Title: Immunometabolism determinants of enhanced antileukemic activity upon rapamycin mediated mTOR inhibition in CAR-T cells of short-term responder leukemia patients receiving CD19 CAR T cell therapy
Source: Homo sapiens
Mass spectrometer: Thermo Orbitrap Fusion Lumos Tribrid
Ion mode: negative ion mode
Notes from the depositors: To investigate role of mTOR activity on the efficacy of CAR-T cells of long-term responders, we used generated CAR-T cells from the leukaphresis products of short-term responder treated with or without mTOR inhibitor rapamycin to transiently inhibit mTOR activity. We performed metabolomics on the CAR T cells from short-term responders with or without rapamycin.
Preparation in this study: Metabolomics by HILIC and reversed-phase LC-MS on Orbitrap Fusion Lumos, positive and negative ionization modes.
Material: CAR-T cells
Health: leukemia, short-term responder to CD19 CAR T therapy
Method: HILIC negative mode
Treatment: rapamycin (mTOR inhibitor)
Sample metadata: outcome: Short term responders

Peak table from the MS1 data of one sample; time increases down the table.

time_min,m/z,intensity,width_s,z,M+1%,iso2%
2.00,381.3739,4.4e4,36,-,-,-
2.01,263.9498,3.9e5,85,-,-,-
2.01,287.9794,3.2e5,55,1,12,-
2.01,135.0451,1.7e5,15,-,-,-
2.01,131.0350,8.5e4,17,-,-,-
2.01,129.0306,7.7e4,48,-,-,-
2.01,198.1136,5.6e4,17,-,-,-
2.01,260.9967,4.7e4,397,-,-,-
2.02,237.0915,4.7e4,62,-,-,-
2.04,265.9469,1.4e5,73,-,-,-
2.04,163.0612,6.4e4,16,-,-,-
2.05,156.0014,1.2e5,187,-,-,-
2.05,126.0561,4.3e4,63,-,-,-
2.07,333.1113,1.9e5,12,-,-,-
2.07,335.1084,5.7e4,16,-,-,-
2.08,271.9630,1.1e5,66,-,-,-
2.08,258.8643,5.6e4,56,-,-,-
2.08,187.1340,5.1e4,72,-,-,-
2.09,263.0231,1.6e5,12,-,-,-
2.09,102.0197,9.8e4,56,-,-,-
2.09,369.9975,9.4e4,65,-,-,-
2.09,130.9573,5.8e4,73,-,-,-
2.09,346.2601,5.7e4,20,-,-,-
2.09,314.9281,4.6e4,10,-,-,-
2.09,196.9944,1.8e5,194,-,-,-
2.09,313.1648,9.4e4,90,-,-,-
2.09,271.1915,5.5e4,69,-,-,-
2.11,234.0805,4.6e4,27,-,-,-
2.11,299.9577,4.3e4,54,-,-,-
2.12,185.9624,5.7e4,169,-,-,-
2.13,263.9400,4.3e5,88,-,-,-
2.13,379.2521,1.1e5,82,-,-,-
2.13,325.1663,5.2e4,97,-,-,-
2.14,357.1557,2.7e5,15,1,18,-
2.15,166.0509,2.8e5,12,-,-,-
2.15,216.8537,9.2e4,190,-,-,-
2.15,96.0091,4.7e4,70,-,-,-
2.16,112.9894,1.5e5,44,-,-,-
2.16,288.0096,1.1e5,8,-,-,-
2.16,78.9591,5.5e4,84,-,-,-
